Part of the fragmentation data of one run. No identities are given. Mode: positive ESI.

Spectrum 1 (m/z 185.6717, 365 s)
strong (>30%): 89.0593 62.9286 71.0853 67.0536
medium (5-30%): 69.0695 77.0381 70.0652 81.0692 64.9269 87.0436 95.0849 133.0863 79.0536 91.0535

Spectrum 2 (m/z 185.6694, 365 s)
strong (>30%): 89.0592 62.9285 67.0538 71.0854 69.0692
medium (5-30%): 81.0694 73.0283 95.0849 77.0382 79.0536 133.0850 70.0651 91.0532 64.9266

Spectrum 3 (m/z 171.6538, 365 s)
strong (>30%): 89.0593 62.9286 69.0694 71.0850
medium (5-30%): 81.0699 67.0538 64.9270 70.0651 91.0537 77.0376 133.0858 95.0849 73.0276 79.0534

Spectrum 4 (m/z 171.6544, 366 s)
strong (>30%): 89.0593 62.9287 71.0851
medium (5-30%): 69.0694 91.0537 67.0540 70.0648 95.0850 77.0381 81.0690 64.9265 133.0852 83.0849 79.0539

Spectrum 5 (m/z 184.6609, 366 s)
strong (>30%): 89.0592 62.9284 67.0538 71.0851 81.0694 69.0693
medium (5-30%): 133.0864 77.0383 64.9263 95.0846 70.0650 91.0539 87.0435 73.0278

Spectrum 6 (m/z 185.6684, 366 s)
strong (>30%): 89.0593 62.9285 71.0849 81.0698 69.0695
medium (5-30%): 67.0535 77.0382 64.9261 91.0539 133.0860 87.0437 70.0649 95.0847 85.1006

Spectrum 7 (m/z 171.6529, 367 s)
strong (>30%): 89.0595 62.9286 67.0539 69.0697 71.0851 81.0694
medium (5-30%): 91.0539 95.0850 70.0645 77.0381 64.9265 79.0536 87.0431 133.0855

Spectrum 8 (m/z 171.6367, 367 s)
strong (>30%): 89.0504 62.9225 71.0782 67.0473 81.0615
medium (5-30%): 77.0308 69.0626 95.0759 79.0460 133.0729 91.0448 64.9204 70.0582 87.0350

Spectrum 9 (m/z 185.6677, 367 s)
strong (>30%): 89.0590 62.9285 60.0439 67.0538 71.0847 69.0695 77.0382
medium (5-30%): 81.0691 133.0856 70.0646 95.0845 87.0432 91.0535 79.0538

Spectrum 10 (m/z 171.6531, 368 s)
strong (>30%): 89.0592 60.0440 62.9286 67.0539 77.0383 71.0848 69.0689
medium (5-30%): 70.0647 81.0696 95.0847 133.0852 91.0536 64.9265 109.0998

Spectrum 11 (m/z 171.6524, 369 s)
strong (>30%): 89.0591 60.0439 62.9285 71.0857 77.0380
medium (5-30%): 67.0536 81.0692 133.0849 73.0275 69.0694 95.0851 87.0437 70.0656 91.0534

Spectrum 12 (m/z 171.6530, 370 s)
strong (>30%): 89.0593 62.9286
medium (5-30%): 60.0441 133.0854 67.0540 71.0853 77.0382 81.0694 95.0848 87.0435 69.0691 73.0285 70.0651 64.9265

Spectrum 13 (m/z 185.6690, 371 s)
strong (>30%): 89.0594 62.9287
medium (5-30%): 60.0439 67.0538 71.0849 133.0852 69.0695 77.0378 95.0849 79.0536 81.0695 64.9268 73.0286 91.0537

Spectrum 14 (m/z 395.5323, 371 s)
strong (>30%): 89.0594 62.9285
medium (5-30%): 133.0854 71.0849 67.0537 60.0443 69.0700 81.0693 77.0383 95.0843 87.0437 70.0653 79.0537 73.0281

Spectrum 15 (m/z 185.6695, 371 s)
strong (>30%): 89.0593 62.9285
medium (5-30%): 67.0537 133.0854 60.0440 69.0696 81.0695 71.0852 95.0847 87.0434 64.9272 73.0279 77.0379 79.0535

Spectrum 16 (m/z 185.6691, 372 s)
strong (>30%): 89.0593 62.9286
medium (5-30%): 133.0858 67.0536 81.0695 71.0852 95.0851 69.0695 60.0445 77.0379 64.9269 79.0543 87.0434 83.0850

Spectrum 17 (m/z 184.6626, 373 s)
strong (>30%): 89.0593
medium (5-30%): 62.9285 133.0855 67.0537 71.0849 69.0696 81.0693 95.0846 77.0383 83.0852 91.0534 70.0644 79.0536 64.9268

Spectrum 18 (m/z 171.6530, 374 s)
strong (>30%): 89.0595
medium (5-30%): 133.0854 62.9285 69.0694 71.0850 81.0696 67.0539 87.0438 95.0852 91.0537 77.0383 64.9272 79.0537 60.0442

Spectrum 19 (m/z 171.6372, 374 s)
strong (>30%): 89.0512
medium (5-30%): 133.0732 62.9226 69.0635 70.0582 71.0784 67.0476 95.0762 81.0618 91.0458 87.0363 77.0316 64.9203 85.0929

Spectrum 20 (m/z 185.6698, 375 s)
strong (>30%): 89.0594
medium (5-30%): 133.0851 62.9283 71.0850 87.0435 67.0537 91.0540 69.0696 81.0696 77.0379 95.0848 64.9268 70.0647 83.0850

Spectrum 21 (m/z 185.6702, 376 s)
strong (>30%): 89.0593
medium (5-30%): 133.0855 62.9288 71.0849 69.0698 87.0435 67.0533 81.0695 70.0644 91.0545 95.0846 64.9269 83.0851 73.0280

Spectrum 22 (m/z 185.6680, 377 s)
strong (>30%): 89.0593
medium (5-30%): 62.9286 133.0852 71.0847 67.0534 87.0435 69.0697 81.0697 77.0380 64.9262 95.0853 70.0646 91.0535
weak (<5%): 71.0485

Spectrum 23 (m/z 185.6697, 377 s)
strong (>30%): 89.0594
medium (5-30%): 62.9284 133.0854 71.0852 67.0535 87.0438 69.0697 95.0849 81.0692 77.0377 91.0540 71.0488 64.9263 70.0651

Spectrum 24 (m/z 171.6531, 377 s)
strong (>30%): 89.0594
medium (5-30%): 133.0852 62.9286 71.0853 87.0440 81.0693 95.0848 77.0382 69.0697 91.0544 67.0538 64.9267 83.0850 85.1004

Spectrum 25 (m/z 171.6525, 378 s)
strong (>30%): 89.0594
medium (5-30%): 62.9286 133.0852 71.0849 87.0438 69.0694 70.0648 95.0849 67.0537 81.0694 77.0376 64.9266 91.0538 79.0537

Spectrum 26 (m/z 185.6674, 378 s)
strong (>30%): 89.0594
medium (5-30%): 133.0855 71.0852 62.9284 87.0432 69.0698 67.0537 95.0845 81.0693 77.0383 64.9264 70.0652 79.0537 91.0533

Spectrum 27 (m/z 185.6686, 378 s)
strong (>30%): 89.0594
medium (5-30%): 62.9282 133.0854 71.0853 67.0536 87.0443 77.0380 69.0697 95.0846 81.0695 83.0853 64.9266 91.0536 70.0652

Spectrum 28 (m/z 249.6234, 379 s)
strong (>30%): 89.0593
medium (5-30%): 62.9287 133.0852 71.0853 77.0384 67.0535 95.0852 87.0431 69.0695 81.0692 85.1004 91.0540 70.0651 79.0537

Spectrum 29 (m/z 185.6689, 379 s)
strong (>30%): 89.0593
medium (5-30%): 62.9284 71.0852 133.0855 77.0384 69.0694 81.0694 67.0534 87.0436 95.0845 91.0538 85.1005 64.9265 70.0650

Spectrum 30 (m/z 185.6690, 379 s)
strong (>30%): 89.0594
medium (5-30%): 62.9286 133.0852 71.0850 81.0695 67.0537 69.0692 77.0383 95.0850 91.0537 79.0541 87.0434 64.9261 93.0691

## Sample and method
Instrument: 6540 Q-TOF LC/MS
Preparation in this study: Purified toxin standards analysed by reverse-phase LC-MS/MS on an Agilent 6540 Q-TOF.
Material: azaspiracid AZA-7
Run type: standard
Project: MetaboLights MTBLS599 - GNPS Marine toxins spectral database for dereplication purpose
Tags: GNPS Metabolomics MetaboLights
MassIVE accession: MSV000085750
